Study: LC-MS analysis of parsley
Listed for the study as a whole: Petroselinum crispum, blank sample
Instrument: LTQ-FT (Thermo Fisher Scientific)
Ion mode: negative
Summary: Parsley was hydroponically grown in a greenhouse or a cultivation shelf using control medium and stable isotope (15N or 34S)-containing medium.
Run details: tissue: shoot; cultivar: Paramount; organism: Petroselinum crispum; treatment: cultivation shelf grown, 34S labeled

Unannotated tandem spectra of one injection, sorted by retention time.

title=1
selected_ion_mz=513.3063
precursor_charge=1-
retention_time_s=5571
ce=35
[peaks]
<p m="163.0506" h="51"/>
<p m="207.0983" h="13"/>
<p m="210.1218" h="18"/>
<p m="251.2313" h="22"/>
<p m="288.9448" h="11"/>
<p m="297.2408" h="33"/>
<p m="307.0275" h="9"/>
<p m="315.2241" h="7"/>
<p m="319.2225" h="17"/>
<p m="325.0956" h="15"/>
<p m="339.1100" h="14"/>
<p m="341.0224" h="27"/>
<p m="349.2120" h="100"/>
<p m="408.0472" h="30"/>
<p m="409.3251" h="17"/>
<p m="419.1935" h="22"/>
<p m="428.4043" h="20"/>
<p m="435.4202" h="29"/>
<p m="439.4545" h="8"/>
<p m="451.5277" h="10"/>
<p m="452.2326" h="22"/>
<p m="452.8478" h="8"/>
<p m="455.3918" h="10"/>
<p m="459.2536" h="13"/>
<p m="466.9996" h="93"/>
<p m="469.1823" h="51"/>
<p m="483.3175" h="10"/>
<p m="495.5291" h="22"/>
<p m="498.3952" h="7"/>
//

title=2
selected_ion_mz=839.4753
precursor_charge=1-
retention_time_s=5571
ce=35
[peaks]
<p m="324.3668" h="44"/>
<p m="417.1130" h="12"/>
<p m="492.3649" h="16"/>
<p m="494.2535" h="31"/>
<p m="512.1289" h="19"/>
<p m="526.9962" h="42"/>
<p m="535.3622" h="24"/>
<p m="545.0622" h="54"/>
<p m="557.2881" h="25"/>
<p m="560.4913" h="41"/>
<p m="567.6534" h="17"/>
<p m="597.5551" h="51"/>
<p m="623.2315" h="25"/>
<p m="721.6370" h="13"/>
<p m="727.1659" h="21"/>
<p m="752.2812" h="8"/>
<p m="767.4036" h="17"/>
<p m="775.6248" h="33"/>
<p m="793.4013" h="100"/>
<p m="795.2972" h="56"/>
<p m="798.4702" h="23"/>
<p m="810.2856" h="45"/>
<p m="820.4767" h="19"/>
<p m="821.3755" h="34"/>
//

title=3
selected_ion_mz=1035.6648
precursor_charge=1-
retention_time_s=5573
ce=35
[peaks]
<p m="439.5166" h="39"/>
<p m="471.4990" h="52"/>
<p m="571.4758" h="11"/>
<p m="915.6917" h="36"/>
<p m="929.8181" h="50"/>
<p m="1003.7129" h="100"/>
//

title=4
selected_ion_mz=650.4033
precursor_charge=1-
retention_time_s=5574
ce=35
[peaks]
<p m="215.1375" h="100"/>
<p m="216.2030" h="19"/>
<p m="255.2650" h="59"/>
<p m="256.2834" h="19"/>
<p m="341.2520" h="4"/>
<p m="452.3226" h="34"/>
<p m="453.4680" h="26"/>
<p m="501.5560" h="4"/>
<p m="565.3576" h="13"/>
<p m="597.5493" h="11"/>
<p m="604.9948" h="19"/>
<p m="607.1501" h="27"/>
<p m="622.3862" h="45"/>
<p m="623.3462" h="57"/>
<p m="636.4896" h="5"/>
//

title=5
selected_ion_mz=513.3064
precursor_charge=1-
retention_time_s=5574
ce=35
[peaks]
<p m="163.0148" h="10"/>
<p m="183.9917" h="4"/>
<p m="210.9016" h="19"/>
<p m="230.2263" h="17"/>
<p m="243.0552" h="8"/>
<p m="349.0664" h="78"/>
<p m="409.4581" h="6"/>
<p m="442.4734" h="12"/>
<p m="452.2193" h="10"/>
<p m="455.4973" h="17"/>
<p m="466.9213" h="97"/>
<p m="467.5256" h="100"/>
<p m="469.2118" h="30"/>
<p m="479.7950" h="13"/>
<p m="493.0075" h="63"/>
<p m="495.2319" h="66"/>
<p m="503.0294" h="14"/>
<p m="506.0193" h="7"/>
//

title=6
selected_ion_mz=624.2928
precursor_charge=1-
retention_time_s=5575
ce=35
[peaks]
<p m="308.6680" h="6"/>
<p m="311.6626" h="7"/>
<p m="343.3779" h="11"/>
<p m="345.3010" h="4"/>
<p m="370.9984" h="8"/>
<p m="382.4096" h="19"/>
<p m="395.3755" h="8"/>
<p m="403.1449" h="21"/>
<p m="451.4486" h="27"/>
<p m="453.0318" h="24"/>
<p m="480.8266" h="11"/>
<p m="493.1400" h="13"/>
<p m="504.5231" h="16"/>
<p m="528.5012" h="19"/>
<p m="540.4199" h="59"/>
<p m="543.5378" h="6"/>
<p m="547.1071" h="7"/>
<p m="550.9984" h="4"/>
<p m="555.5367" h="7"/>
<p m="564.2327" h="11"/>
<p m="568.4868" h="11"/>
<p m="578.1534" h="14"/>
<p m="579.6063" h="12"/>
<p m="580.6384" h="35"/>
<p m="586.1921" h="10"/>
<p m="588.4984" h="8"/>
<p m="591.2597" h="4"/>
<p m="605.6196" h="100"/>
<p m="606.4745" h="41"/>
//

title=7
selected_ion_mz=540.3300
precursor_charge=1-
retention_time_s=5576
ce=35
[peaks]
<p m="480.3904" h="100"/>
//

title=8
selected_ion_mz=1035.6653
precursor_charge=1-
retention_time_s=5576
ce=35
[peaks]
<p m="296.2517" h="31"/>
<p m="480.2964" h="22"/>
<p m="637.1415" h="29"/>
<p m="692.4382" h="25"/>
<p m="895.5251" h="100"/>
<p m="905.6442" h="28"/>
<p m="921.3927" h="43"/>
<p m="937.9677" h="29"/>
<p m="989.6416" h="40"/>
<p m="991.9792" h="23"/>
//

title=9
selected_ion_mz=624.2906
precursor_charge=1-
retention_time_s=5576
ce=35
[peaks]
<p m="251.8822" h="11"/>
<p m="254.0485" h="9"/>
<p m="293.2701" h="6"/>
<p m="305.3322" h="6"/>
<p m="307.0888" h="6"/>
<p m="337.3304" h="7"/>
<p m="340.9716" h="7"/>
<p m="387.3728" h="8"/>
<p m="413.4632" h="11"/>
<p m="427.4886" h="4"/>
<p m="435.5328" h="7"/>
<p m="439.4030" h="12"/>
<p m="451.0340" h="12"/>
<p m="459.9854" h="10"/>
<p m="480.4091" h="38"/>
<p m="493.2979" h="6"/>
<p m="494.2700" h="12"/>
<p m="519.4827" h="9"/>
<p m="523.5700" h="26"/>
<p m="528.1653" h="19"/>
<p m="540.3949" h="100"/>
<p m="541.6490" h="12"/>
<p m="552.4680" h="15"/>
<p m="563.5405" h="20"/>
<p m="570.5436" h="10"/>
<p m="573.3879" h="7"/>
<p m="577.0129" h="5"/>
<p m="578.2396" h="44"/>
<p m="579.8289" h="19"/>
<p m="580.9639" h="17"/>
<p m="588.0917" h="17"/>
<p m="605.5580" h="39"/>
<p m="606.6120" h="36"/>
//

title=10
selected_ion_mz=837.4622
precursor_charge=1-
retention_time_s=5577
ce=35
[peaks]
<p m="323.1401" h="18"/>
<p m="324.3296" h="42"/>
<p m="342.4196" h="7"/>
<p m="351.2534" h="10"/>
<p m="447.2303" h="16"/>
<p m="470.4762" h="41"/>
<p m="508.2581" h="4"/>
<p m="509.2959" h="51"/>
<p m="559.2337" h="9"/>
<p m="587.3476" h="38"/>
<p m="661.3491" h="17"/>
<p m="684.2031" h="15"/>
<p m="698.8299" h="19"/>
<p m="721.5075" h="38"/>
<p m="724.5888" h="10"/>
<p m="731.3425" h="28"/>
<p m="733.1904" h="30"/>
<p m="747.3080" h="20"/>
<p m="771.6365" h="9"/>
<p m="775.6986" h="52"/>
<p m="782.8612" h="15"/>
<p m="792.0238" h="58"/>
<p m="793.4860" h="13"/>
<p m="794.6080" h="11"/>
<p m="795.7530" h="10"/>
<p m="803.6302" h="100"/>
<p m="820.3287" h="45"/>
<p m="821.4045" h="45"/>
<p m="822.1560" h="16"/>
<p m="823.6384" h="20"/>
<p m="824.4382" h="27"/>
//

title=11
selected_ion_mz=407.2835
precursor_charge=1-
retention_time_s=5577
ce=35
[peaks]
<p m="343.4218" h="4"/>
<p m="389.3919" h="100"/>
//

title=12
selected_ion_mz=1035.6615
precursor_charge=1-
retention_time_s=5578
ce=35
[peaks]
<p m="692.9149" h="9"/>
<p m="737.4384" h="100"/>
<p m="738.6592" h="15"/>
<p m="789.5884" h="19"/>
<p m="836.9753" h="21"/>
<p m="874.5380" h="46"/>
<p m="959.8044" h="58"/>
<p m="1015.0374" h="58"/>
//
